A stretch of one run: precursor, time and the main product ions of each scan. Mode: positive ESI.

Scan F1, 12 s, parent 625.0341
| 393.971 | 52 |
| 455.987 | 41 |
| 477.989 | 73 |
| 540.006 | 157 |
| 541.008 | 46 |
| 558.018 | 59 |
| 622.028 | 999 |
| 623.030 | 324 |

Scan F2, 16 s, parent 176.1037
| 98.986 | 206 |
| 102.944 | 308 |
| 119.032 | 217 |
| 120.954 | 422 |
| 137.059 | 200 |
| 138.963 | 331 |
| 139.964 | 268 |
| 140.969 | 217 |
| 148.961 | 263 |
| 156.976 | 999 |

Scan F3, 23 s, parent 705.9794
| 536.862 | 145 |
| 540.009 | 160 |
| 582.014 | 315 |
| 602.023 | 999 |
| 603.026 | 300 |
| 622.032 | 214 |
| 649.984 | 150 |
| 685.976 | 163 |
| 690.003 | 467 |
| 705.980 | 743 |

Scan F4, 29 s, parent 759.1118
| 103.050 | 48 |
| 121.065 | 418 |
| 122.065 | 86 |
| 138.092 | 162 |
| 138.120 | 62 |
| 250.115 | 46 |
| 469.438 | 46 |
| 622.026 | 999 |
| 623.031 | 252 |
| 757.010 | 55 |

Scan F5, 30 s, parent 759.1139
| 104.057 | 47 |
| 121.065 | 399 |
| 122.061 | 65 |
| 138.093 | 144 |
| 177.050 | 48 |
| 602.025 | 60 |
| 622.028 | 999 |
| 623.030 | 86 |
| 624.050 | 86 |
| 695.952 | 46 |

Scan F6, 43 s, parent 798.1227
| 160.077 | 999 |
| 161.080 | 110 |
| 162.082 | 69 |
| 177.103 | 83 |
| 188.066 | 77 |
| 205.091 | 85 |
| 318.206 | 73 |
| 455.224 | 73 |
| 473.255 | 73 |
| 622.025 | 173 |

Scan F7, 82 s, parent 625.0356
| 415.972 | 44 |
| 455.988 | 42 |
| 475.994 | 53 |
| 477.990 | 80 |
| 540.006 | 208 |
| 541.007 | 55 |
| 558.017 | 53 |
| 622.028 | 999 |
| 623.030 | 403 |

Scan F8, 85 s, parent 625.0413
| 393.969 | 51 |
| 455.988 | 48 |
| 475.995 | 52 |
| 477.988 | 72 |
| 540.006 | 175 |
| 541.008 | 54 |
| 558.016 | 60 |
| 622.028 | 999 |
| 623.031 | 369 |

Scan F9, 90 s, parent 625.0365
| 393.970 | 57 |
| 455.986 | 41 |
| 475.993 | 47 |
| 477.989 | 61 |
| 540.007 | 156 |
| 558.016 | 65 |
| 622.028 | 999 |
| 623.031 | 346 |

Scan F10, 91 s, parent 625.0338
| 393.969 | 43 |
| 475.994 | 55 |
| 477.990 | 79 |
| 540.005 | 170 |
| 541.008 | 53 |
| 558.016 | 56 |
| 622.028 | 999 |
| 623.031 | 341 |

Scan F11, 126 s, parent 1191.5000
| 337.251 | 122 |
| 462.267 | 999 |
| 463.270 | 281 |
| 480.277 | 699 |
| 481.280 | 234 |
| 498.287 | 675 |
| 499.290 | 182 |
| 516.297 | 136 |
| 1013.577 | 131 |
| 1031.586 | 132 |

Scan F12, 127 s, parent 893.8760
| 319.240 | 50 |
| 337.252 | 195 |
| 338.255 | 50 |
| 462.266 | 999 |
| 463.269 | 294 |
| 464.267 | 91 |
| 480.276 | 409 |
| 481.280 | 114 |
| 498.286 | 300 |
| 499.288 | 83 |

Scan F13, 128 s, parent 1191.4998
| 337.253 | 125 |
| 462.267 | 999 |
| 463.270 | 290 |
| 480.277 | 717 |
| 481.280 | 209 |
| 498.288 | 579 |
| 499.290 | 138 |
| 516.297 | 161 |
| 1013.575 | 117 |
| 1031.589 | 113 |

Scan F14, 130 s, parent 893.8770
| 126.023 | 150 |
| 337.254 | 234 |
| 462.267 | 999 |
| 463.272 | 319 |
| 464.266 | 76 |
| 478.261 | 111 |
| 480.275 | 406 |
| 481.284 | 125 |
| 498.285 | 364 |
| 499.290 | 123 |

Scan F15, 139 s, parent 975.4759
| 355.263 | 546 |
| 356.266 | 105 |
| 371.258 | 137 |
| 373.273 | 999 |
| 374.276 | 179 |
| 781.558 | 59 |

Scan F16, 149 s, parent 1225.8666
| 337.251 | 57 |
| 355.263 | 556 |
| 356.265 | 132 |
| 373.274 | 999 |
| 374.277 | 241 |
| 391.283 | 134 |

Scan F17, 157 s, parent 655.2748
| 180.099 | 112 |
| 236.127 | 66 |
| 250.182 | 57 |
| 299.220 | 49 |
| 301.157 | 75 |
| 303.170 | 55 |
| 315.193 | 57 |
| 315.738 | 54 |
| 596.203 | 49 |
| 655.274 | 999 |

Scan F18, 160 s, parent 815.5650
| 335.237 | 169 |
| 353.247 | 410 |
| 354.250 | 220 |
| 355.263 | 595 |
| 356.267 | 223 |
| 371.258 | 403 |
| 373.273 | 467 |
| 374.278 | 121 |
| 389.268 | 999 |
| 390.270 | 271 |

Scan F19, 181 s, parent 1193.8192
| 184.072 | 114 |
| 391.283 | 45 |
| 413.265 | 999 |
| 414.266 | 364 |
| 415.278 | 67 |
| 431.282 | 70 |
| 803.539 | 146 |
| 804.549 | 176 |
| 805.556 | 53 |
| 806.559 | 52 |

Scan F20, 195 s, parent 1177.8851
| 339.269 | 44 |
| 357.280 | 999 |
| 358.283 | 208 |
| 375.290 | 116 |
| 785.590 | 67 |

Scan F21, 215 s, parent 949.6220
| 104.107 | 276 |
| 184.074 | 357 |
| 478.330 | 84 |
| 496.338 | 999 |
| 497.343 | 231 |
| 498.343 | 43 |
| 518.318 | 67 |

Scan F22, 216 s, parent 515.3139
| 104.107 | 456 |
| 146.982 | 236 |
| 184.073 | 51 |
| 313.274 | 335 |
| 314.281 | 43 |
| 415.219 | 44 |
| 459.247 | 999 |
| 460.251 | 125 |
| 478.327 | 66 |

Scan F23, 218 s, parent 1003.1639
| 104.107 | 357 |
| 184.075 | 329 |
| 459.249 | 304 |
| 496.339 | 999 |
| 497.342 | 270 |
| 498.343 | 75 |
| 518.320 | 798 |
| 519.324 | 213 |
| 991.670 | 168 |
| 992.677 | 98 |

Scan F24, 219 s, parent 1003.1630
| 104.107 | 422 |
| 184.074 | 417 |
| 459.249 | 284 |
| 460.248 | 85 |
| 478.330 | 81 |
| 496.339 | 999 |
| 497.342 | 268 |
| 518.321 | 836 |
| 519.324 | 221 |
| 991.667 | 161 |

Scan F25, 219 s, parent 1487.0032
| 104.107 | 107 |
| 184.074 | 130 |
| 478.329 | 56 |
| 496.340 | 999 |
| 497.342 | 257 |
| 498.344 | 52 |
| 991.670 | 450 |
| 992.672 | 272 |
| 993.676 | 91 |

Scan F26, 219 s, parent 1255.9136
| 104.107 | 119 |
| 184.074 | 999 |
| 185.077 | 95 |
| 496.338 | 438 |
| 497.341 | 144 |
| 758.567 | 191 |
| 759.570 | 84 |
| 760.582 | 180 |
| 761.585 | 93 |
| 1253.907 | 93 |

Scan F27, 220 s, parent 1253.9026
| 104.107 | 57 |
| 184.074 | 999 |
| 185.076 | 56 |
| 496.338 | 440 |
| 497.340 | 105 |
| 518.322 | 63 |
| 758.566 | 168 |
| 759.569 | 104 |
| 760.582 | 125 |
| 1253.900 | 48 |

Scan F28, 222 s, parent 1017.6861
| 104.107 | 96 |
| 184.074 | 999 |
| 496.339 | 364 |
| 497.342 | 74 |
| 518.320 | 42 |
| 522.354 | 304 |
| 523.358 | 69 |
| 544.337 | 54 |
| 1017.687 | 82 |

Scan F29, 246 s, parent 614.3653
| 140.074 | 209 |
| 158.082 | 847 |
| 159.087 | 149 |
| 202.085 | 258 |
| 294.073 | 160 |
| 341.305 | 999 |
| 342.303 | 247 |
| 433.294 | 155 |
| 543.325 | 142 |
| 560.331 | 196 |

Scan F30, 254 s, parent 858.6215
| 216.066 | 73 |
| 310.311 | 60 |
| 341.305 | 999 |
| 342.307 | 277 |
| 343.311 | 46 |
| 421.272 | 69 |
| 464.312 | 201 |
| 465.318 | 84 |
| 482.324 | 491 |
| 483.325 | 183 |

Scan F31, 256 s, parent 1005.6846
| 104.107 | 134 |
| 184.074 | 402 |
| 185.077 | 49 |
| 506.358 | 62 |
| 524.370 | 999 |
| 525.373 | 305 |
| 526.376 | 51 |

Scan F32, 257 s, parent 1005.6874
| 104.107 | 176 |
| 184.074 | 361 |
| 506.359 | 71 |
| 524.370 | 999 |
| 525.374 | 375 |
| 526.376 | 44 |

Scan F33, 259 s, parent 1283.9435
| 184.074 | 999 |
| 185.078 | 65 |
| 524.371 | 418 |
| 525.373 | 102 |
| 758.568 | 169 |
| 759.572 | 84 |
| 760.582 | 149 |
| 761.588 | 75 |
| 1281.931 | 72 |
| 1283.943 | 89 |

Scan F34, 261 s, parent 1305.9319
| 104.108 | 187 |
| 184.074 | 999 |
| 487.283 | 99 |
| 524.372 | 374 |
| 525.374 | 129 |
| 546.352 | 251 |
| 780.549 | 165 |
| 782.567 | 405 |
| 783.571 | 151 |
| 1305.930 | 190 |

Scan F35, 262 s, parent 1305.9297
| 104.107 | 107 |
| 184.074 | 999 |
| 524.371 | 487 |
| 525.374 | 109 |
| 546.352 | 242 |
| 547.357 | 93 |
| 780.551 | 116 |
| 782.569 | 291 |
| 783.568 | 137 |
| 1305.931 | 127 |

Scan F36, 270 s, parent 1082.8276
| 146.982 | 596 |
| 597.483 | 219 |
| 599.500 | 188 |
| 721.477 | 267 |
| 722.481 | 163 |
| 723.492 | 364 |
| 780.550 | 972 |
| 781.551 | 488 |
| 782.564 | 999 |
| 783.568 | 483 |

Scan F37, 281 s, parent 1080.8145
| 146.982 | 385 |
| 597.484 | 229 |
| 599.501 | 180 |
| 721.477 | 274 |
| 722.477 | 140 |
| 723.491 | 321 |
| 780.549 | 759 |
| 781.553 | 404 |
| 782.565 | 999 |
| 783.569 | 407 |

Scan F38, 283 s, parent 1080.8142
| 146.982 | 455 |
| 597.486 | 241 |
| 599.498 | 180 |
| 721.477 | 294 |
| 722.480 | 153 |
| 723.492 | 322 |
| 780.550 | 799 |
| 781.554 | 413 |
| 782.565 | 999 |
| 783.568 | 434 |

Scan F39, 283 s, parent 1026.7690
| 146.983 | 511 |
| 523.470 | 97 |
| 524.476 | 55 |
| 545.453 | 144 |
| 546.458 | 95 |
| 669.446 | 344 |
| 670.445 | 157 |
| 728.516 | 999 |
| 729.520 | 483 |
| 730.528 | 92 |

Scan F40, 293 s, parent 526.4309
| 89.061 | 154 |
| 104.105 | 186 |
| 115.081 | 79 |
| 124.999 | 384 |
| 133.087 | 263 |
| 184.074 | 999 |
| 185.077 | 126 |
| 221.138 | 92 |
| 327.203 | 198 |
| 506.352 | 109 |

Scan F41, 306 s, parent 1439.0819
| 184.074 | 999 |
| 185.076 | 46 |
| 706.538 | 228 |
| 707.538 | 114 |
| 728.520 | 41 |
| 732.472 | 45 |
| 732.555 | 163 |
| 733.552 | 102 |
| 782.557 | 42 |
| 1439.075 | 61 |

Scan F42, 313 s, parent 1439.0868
| 184.074 | 999 |
| 185.075 | 65 |
| 186.076 | 51 |
| 706.537 | 145 |
| 707.538 | 59 |
| 732.549 | 149 |
| 733.556 | 81 |
| 780.543 | 42 |
| 1439.090 | 85 |

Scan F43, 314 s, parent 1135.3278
| 146.981 | 210 |
| 164.992 | 118 |
| 184.073 | 999 |
| 597.491 | 119 |
| 695.471 | 102 |
| 728.520 | 139 |
| 754.537 | 137 |
| 755.544 | 133 |
| 780.552 | 105 |
| 782.567 | 250 |

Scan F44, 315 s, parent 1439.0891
| 184.074 | 999 |
| 185.076 | 64 |
| 186.074 | 49 |
| 706.540 | 156 |
| 707.540 | 76 |
| 732.554 | 161 |
| 733.555 | 108 |
| 1439.085 | 75 |

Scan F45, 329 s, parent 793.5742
| 146.982 | 112 |
| 184.074 | 999 |
| 185.076 | 110 |

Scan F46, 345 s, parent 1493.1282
| 184.075 | 999 |
| 185.076 | 65 |
| 732.554 | 142 |
| 733.558 | 96 |
| 758.569 | 76 |
| 760.581 | 113 |
| 761.586 | 51 |
| 1490.121 | 40 |
| 1493.137 | 52 |

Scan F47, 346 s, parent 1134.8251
| 146.983 | 343 |
| 184.074 | 999 |
| 571.472 | 122 |
| 695.465 | 116 |
| 732.554 | 122 |
| 754.537 | 238 |
| 755.543 | 138 |
| 780.556 | 101 |
| 782.565 | 140 |
| 783.573 | 132 |

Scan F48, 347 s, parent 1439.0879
| 184.074 | 999 |
| 185.075 | 42 |
| 706.538 | 208 |
| 707.542 | 78 |
| 732.555 | 160 |
| 733.556 | 84 |
| 1439.082 | 58 |

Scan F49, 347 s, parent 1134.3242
| 146.983 | 316 |
| 184.074 | 999 |
| 695.457 | 122 |
| 732.553 | 167 |
| 754.534 | 376 |
| 755.536 | 156 |
| 758.566 | 109 |
| 760.579 | 91 |
| 782.560 | 234 |
| 783.565 | 109 |

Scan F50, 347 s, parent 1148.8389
| 146.981 | 259 |
| 184.074 | 999 |
| 695.458 | 102 |
| 723.490 | 90 |
| 754.534 | 270 |
| 755.535 | 159 |
| 780.543 | 114 |
| 782.564 | 233 |
| 783.563 | 166 |
| 804.551 | 130 |

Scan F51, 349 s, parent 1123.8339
| 146.983 | 148 |
| 184.074 | 999 |
| 185.072 | 86 |
| 571.466 | 80 |
| 695.463 | 92 |
| 732.549 | 130 |
| 733.560 | 82 |
| 754.535 | 223 |
| 755.539 | 88 |
| 782.563 | 113 |

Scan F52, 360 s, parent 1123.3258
| 146.983 | 138 |
| 184.074 | 999 |
| 695.461 | 152 |
| 732.553 | 122 |
| 733.556 | 73 |
| 754.537 | 298 |
| 755.533 | 156 |
| 780.546 | 79 |
| 781.555 | 97 |
| 782.567 | 87 |

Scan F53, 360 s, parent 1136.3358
| 146.982 | 207 |
| 184.074 | 999 |
| 185.078 | 84 |
| 732.555 | 135 |
| 754.535 | 303 |
| 755.539 | 128 |
| 756.548 | 71 |
| 780.551 | 112 |
| 782.570 | 173 |
| 783.562 | 110 |

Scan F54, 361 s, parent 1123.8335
| 146.982 | 159 |
| 184.075 | 999 |
| 571.469 | 95 |
| 695.460 | 85 |
| 732.550 | 235 |
| 733.548 | 109 |
| 754.534 | 300 |
| 755.539 | 152 |
| 758.570 | 94 |
| 780.544 | 87 |

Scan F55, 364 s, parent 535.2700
| 219.200 | 46 |
| 337.187 | 47 |
| 433.236 | 52 |
| 463.285 | 48 |
| 476.257 | 117 |
| 506.228 | 65 |
| 507.269 | 86 |
| 532.418 | 63 |
| 533.410 | 49 |
| 535.268 | 999 |

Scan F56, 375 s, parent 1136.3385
| 146.983 | 106 |
| 184.074 | 999 |
| 571.470 | 80 |
| 695.463 | 86 |
| 732.550 | 86 |
| 754.533 | 248 |
| 755.540 | 138 |
| 758.570 | 65 |
| 780.555 | 171 |
| 782.561 | 128 |

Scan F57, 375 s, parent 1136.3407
| 146.982 | 110 |
| 184.074 | 999 |
| 695.462 | 95 |
| 721.474 | 94 |
| 754.535 | 157 |
| 755.537 | 77 |
| 758.568 | 121 |
| 760.581 | 67 |
| 780.548 | 151 |
| 782.564 | 87 |

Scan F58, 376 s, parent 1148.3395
| 146.982 | 134 |
| 184.074 | 999 |
| 721.482 | 83 |
| 723.495 | 89 |
| 754.540 | 121 |
| 758.568 | 122 |
| 780.551 | 215 |
| 781.551 | 106 |
| 782.567 | 129 |
| 783.565 | 102 |

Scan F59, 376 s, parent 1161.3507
| 146.983 | 300 |
| 184.074 | 999 |
| 721.470 | 133 |
| 723.481 | 109 |
| 747.500 | 100 |
| 754.537 | 125 |
| 758.568 | 120 |
| 780.553 | 294 |
| 781.553 | 231 |
| 782.566 | 173 |

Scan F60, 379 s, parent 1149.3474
| 146.982 | 228 |
| 184.074 | 999 |
| 185.077 | 85 |
| 721.480 | 100 |
| 754.533 | 124 |
| 758.568 | 108 |
| 760.581 | 95 |
| 780.551 | 252 |
| 781.555 | 106 |
| 782.564 | 184 |

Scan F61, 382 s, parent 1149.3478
| 146.980 | 112 |
| 184.074 | 999 |
| 185.077 | 102 |
| 597.482 | 82 |
| 721.476 | 112 |
| 758.569 | 123 |
| 760.586 | 100 |
| 780.552 | 245 |
| 781.554 | 95 |
| 782.563 | 117 |

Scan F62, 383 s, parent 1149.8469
| 146.982 | 146 |
| 184.074 | 999 |
| 185.076 | 78 |
| 758.568 | 163 |
| 759.573 | 80 |
| 760.583 | 68 |
| 780.553 | 234 |
| 781.550 | 138 |
| 782.568 | 114 |
| 783.568 | 59 |

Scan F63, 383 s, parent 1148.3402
| 146.982 | 203 |
| 184.074 | 999 |
| 597.490 | 93 |
| 721.475 | 114 |
| 758.570 | 208 |
| 759.575 | 87 |
| 760.582 | 61 |
| 780.552 | 264 |
| 781.554 | 122 |
| 782.564 | 143 |

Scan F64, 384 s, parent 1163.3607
| 146.981 | 181 |
| 184.075 | 999 |
| 185.076 | 85 |
| 721.482 | 95 |
| 758.570 | 112 |
| 759.567 | 74 |
| 780.554 | 201 |
| 781.552 | 124 |
| 782.565 | 177 |
| 806.561 | 74 |

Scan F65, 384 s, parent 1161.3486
| 146.981 | 160 |
| 184.074 | 999 |
| 185.071 | 80 |
| 597.486 | 78 |
| 599.502 | 76 |
| 721.481 | 159 |
| 758.567 | 137 |
| 780.550 | 361 |
| 781.555 | 159 |
| 782.571 | 196 |

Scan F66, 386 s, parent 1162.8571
| 146.982 | 212 |
| 184.073 | 999 |
| 597.485 | 142 |
| 721.473 | 115 |
| 758.565 | 115 |
| 760.587 | 117 |
| 780.551 | 256 |
| 781.553 | 212 |
| 782.566 | 188 |
| 783.562 | 115 |

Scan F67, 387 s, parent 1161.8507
| 146.981 | 194 |
| 184.074 | 999 |
| 721.469 | 166 |
| 722.484 | 119 |
| 758.570 | 221 |
| 759.565 | 85 |
| 780.549 | 443 |
| 781.554 | 192 |
| 782.562 | 174 |
| 783.572 | 93 |

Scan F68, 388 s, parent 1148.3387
| 146.981 | 135 |
| 184.074 | 999 |
| 185.076 | 75 |
| 721.475 | 91 |
| 758.568 | 137 |
| 759.575 | 72 |
| 760.582 | 78 |
| 780.547 | 198 |
| 781.554 | 124 |
| 782.564 | 138 |

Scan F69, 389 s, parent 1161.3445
| 146.983 | 163 |
| 184.074 | 999 |
| 597.486 | 71 |
| 721.471 | 161 |
| 758.570 | 160 |
| 780.551 | 402 |
| 781.556 | 136 |
| 782.560 | 168 |
| 783.572 | 123 |
| 806.566 | 98 |

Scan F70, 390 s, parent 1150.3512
| 146.982 | 113 |
| 184.074 | 999 |
| 597.484 | 61 |
| 721.473 | 75 |
| 722.480 | 61 |
| 758.569 | 140 |
| 759.571 | 73 |
| 780.551 | 200 |
| 781.553 | 91 |
| 782.560 | 107 |

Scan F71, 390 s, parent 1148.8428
| 146.981 | 110 |
| 184.074 | 999 |
| 185.076 | 70 |
| 597.479 | 75 |
| 721.477 | 82 |
| 758.566 | 156 |
| 759.574 | 88 |
| 780.549 | 229 |
| 781.551 | 114 |
| 782.562 | 134 |

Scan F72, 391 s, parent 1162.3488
| 146.982 | 209 |
| 184.074 | 999 |
| 597.485 | 140 |
| 721.478 | 112 |
| 780.550 | 363 |
| 781.551 | 192 |
| 782.568 | 224 |
| 783.570 | 96 |
| 784.579 | 105 |
| 806.566 | 77 |

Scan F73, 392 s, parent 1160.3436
| 146.981 | 232 |
| 184.073 | 999 |
| 597.487 | 165 |
| 721.472 | 181 |
| 722.478 | 121 |
| 758.565 | 148 |
| 780.551 | 527 |
| 781.556 | 328 |
| 782.562 | 183 |
| 806.562 | 104 |

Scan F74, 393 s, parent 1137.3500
| 146.982 | 95 |
| 184.074 | 999 |
| 597.484 | 105 |
| 721.479 | 99 |
| 732.556 | 99 |
| 754.535 | 127 |
| 758.569 | 159 |
| 780.552 | 187 |
| 781.550 | 87 |
| 783.575 | 71 |

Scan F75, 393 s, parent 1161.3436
| 146.982 | 198 |
| 184.074 | 999 |
| 597.486 | 182 |
| 721.477 | 271 |
| 723.490 | 137 |
| 758.569 | 163 |
| 780.549 | 471 |
| 781.556 | 208 |
| 782.563 | 225 |
| 783.561 | 107 |

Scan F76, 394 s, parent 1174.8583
| 146.984 | 93 |
| 184.074 | 999 |
| 597.491 | 99 |
| 721.478 | 101 |
| 758.565 | 99 |
| 780.549 | 230 |
| 781.554 | 105 |
| 782.560 | 90 |
| 783.561 | 90 |
| 806.576 | 101 |

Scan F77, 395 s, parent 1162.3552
| 146.982 | 241 |
| 184.074 | 999 |
| 597.485 | 122 |
| 599.504 | 105 |
| 721.477 | 163 |
| 759.568 | 91 |
| 760.577 | 86 |
| 780.549 | 431 |
| 781.549 | 210 |
| 782.566 | 239 |

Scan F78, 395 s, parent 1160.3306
| 146.982 | 120 |
| 184.073 | 999 |
| 721.477 | 130 |
| 723.492 | 103 |
| 758.563 | 101 |
| 760.579 | 81 |
| 780.550 | 397 |
| 781.551 | 245 |
| 782.565 | 194 |
| 806.563 | 121 |

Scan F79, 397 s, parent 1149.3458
| 146.982 | 125 |
| 184.074 | 999 |
| 597.483 | 76 |
| 721.476 | 83 |
| 758.569 | 221 |
| 759.572 | 80 |
| 760.582 | 103 |
| 780.551 | 264 |
| 781.553 | 147 |
| 782.565 | 136 |

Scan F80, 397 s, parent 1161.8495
| 146.980 | 215 |
| 184.074 | 999 |
| 185.077 | 86 |
| 597.485 | 102 |
| 721.474 | 150 |
| 758.571 | 166 |
| 760.585 | 98 |
| 780.549 | 363 |
| 781.553 | 211 |
| 782.561 | 215 |

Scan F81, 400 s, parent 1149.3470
| 146.983 | 131 |
| 184.074 | 999 |
| 185.076 | 60 |
| 597.486 | 81 |
| 721.476 | 121 |
| 758.566 | 179 |
| 759.573 | 103 |
| 780.551 | 222 |
| 781.551 | 136 |
| 782.565 | 87 |

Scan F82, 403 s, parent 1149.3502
| 146.983 | 159 |
| 184.075 | 999 |
| 597.485 | 101 |
| 721.476 | 110 |
| 758.570 | 218 |
| 759.574 | 118 |
| 760.584 | 110 |
| 780.550 | 337 |
| 781.552 | 173 |
| 782.560 | 110 |

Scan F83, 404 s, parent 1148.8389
| 184.074 | 999 |
| 597.488 | 59 |
| 721.475 | 68 |
| 722.481 | 64 |
| 758.570 | 150 |
| 759.574 | 72 |
| 760.582 | 66 |
| 780.551 | 187 |
| 781.550 | 101 |
| 782.564 | 94 |

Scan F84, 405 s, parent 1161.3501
| 146.981 | 204 |
| 184.074 | 999 |
| 597.485 | 117 |
| 721.482 | 186 |
| 758.572 | 146 |
| 780.547 | 450 |
| 781.554 | 209 |
| 782.561 | 152 |
| 784.583 | 131 |
| 806.565 | 106 |

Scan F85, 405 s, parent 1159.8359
| 146.981 | 227 |
| 184.075 | 999 |
| 185.078 | 159 |
| 721.477 | 235 |
| 758.563 | 148 |
| 780.554 | 612 |
| 781.557 | 156 |
| 782.560 | 277 |
| 784.583 | 108 |
| 806.568 | 143 |

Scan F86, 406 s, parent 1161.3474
| 146.982 | 204 |
| 184.074 | 999 |
| 721.481 | 210 |
| 722.480 | 102 |
| 758.562 | 109 |
| 760.580 | 99 |
| 780.547 | 558 |
| 781.550 | 248 |
| 782.559 | 216 |
| 783.575 | 108 |

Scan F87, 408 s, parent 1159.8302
| 146.981 | 167 |
| 184.073 | 999 |
| 185.079 | 120 |
| 597.486 | 134 |
| 721.477 | 181 |
| 758.568 | 111 |
| 780.548 | 420 |
| 781.554 | 229 |
| 782.559 | 175 |
| 806.567 | 146 |

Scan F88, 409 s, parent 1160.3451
| 146.983 | 193 |
| 184.074 | 999 |
| 597.482 | 119 |
| 721.475 | 129 |
| 758.568 | 131 |
| 759.573 | 156 |
| 780.554 | 458 |
| 781.552 | 240 |
| 782.562 | 327 |
| 783.569 | 136 |

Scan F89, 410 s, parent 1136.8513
| 146.982 | 111 |
| 184.074 | 999 |
| 576.506 | 109 |
| 721.473 | 139 |
| 754.535 | 141 |
| 758.561 | 79 |
| 759.569 | 135 |
| 780.556 | 214 |
| 781.546 | 91 |
| 782.557 | 100 |

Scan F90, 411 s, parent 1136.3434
| 146.980 | 126 |
| 184.074 | 999 |
| 733.554 | 82 |
| 754.538 | 78 |
| 756.537 | 82 |
| 758.570 | 110 |
| 760.584 | 96 |
| 780.542 | 189 |
| 781.562 | 76 |
| 783.564 | 79 |

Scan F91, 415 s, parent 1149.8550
| 146.982 | 151 |
| 184.074 | 999 |
| 597.485 | 116 |
| 721.483 | 92 |
| 758.566 | 139 |
| 759.572 | 60 |
| 760.583 | 62 |
| 780.552 | 290 |
| 781.549 | 134 |
| 782.560 | 62 |

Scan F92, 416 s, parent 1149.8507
| 146.982 | 120 |
| 184.074 | 999 |
| 185.077 | 101 |
| 597.480 | 68 |
| 721.476 | 64 |
| 758.568 | 188 |
| 759.571 | 88 |
| 780.552 | 299 |
| 781.555 | 108 |
| 782.564 | 104 |

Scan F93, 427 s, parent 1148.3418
| 146.982 | 116 |
| 184.075 | 999 |
| 185.077 | 108 |
| 597.488 | 117 |
| 721.479 | 78 |
| 758.566 | 167 |
| 759.566 | 82 |
| 780.547 | 294 |
| 781.553 | 119 |
| 782.562 | 89 |

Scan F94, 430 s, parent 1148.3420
| 86.098 | 67 |
| 184.074 | 999 |
| 185.080 | 81 |
| 721.474 | 80 |
| 722.480 | 79 |
| 758.570 | 212 |
| 759.568 | 99 |
| 780.549 | 237 |
| 781.556 | 171 |
| 782.563 | 73 |

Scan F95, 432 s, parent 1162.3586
| 146.981 | 195 |
| 184.073 | 999 |
| 597.490 | 155 |
| 721.476 | 267 |
| 758.562 | 178 |
| 759.569 | 174 |
| 780.552 | 647 |
| 781.548 | 411 |
| 782.557 | 306 |
| 806.570 | 157 |

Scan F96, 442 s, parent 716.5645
| 98.982 | 48 |
| 117.089 | 52 |
| 125.001 | 60 |
| 184.073 | 999 |
| 252.270 | 155 |
| 264.268 | 556 |
| 265.273 | 51 |
| 282.281 | 65 |
| 518.485 | 80 |
| 577.518 | 61 |

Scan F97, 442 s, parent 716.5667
| 184.073 | 999 |
| 252.269 | 116 |
| 264.268 | 733 |
| 265.267 | 177 |
| 272.257 | 86 |
| 282.278 | 146 |
| 518.493 | 113 |
| 519.489 | 100 |
| 577.514 | 221 |
| 698.553 | 75 |

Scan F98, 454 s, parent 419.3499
| 125.059 | 125 |
| 126.064 | 61 |
| 127.047 | 51 |
| 141.054 | 75 |
| 153.055 | 999 |
| 154.059 | 173 |
| 265.191 | 66 |
| 279.195 | 54 |
| 364.307 | 54 |
| 419.356 | 125 |

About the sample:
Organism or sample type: Mus musculus
MS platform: impact
Study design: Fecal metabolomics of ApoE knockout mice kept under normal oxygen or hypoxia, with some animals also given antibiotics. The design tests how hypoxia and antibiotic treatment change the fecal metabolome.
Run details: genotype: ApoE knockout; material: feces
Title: ApoE-Knockout Mice Hypoxia Antibiotics
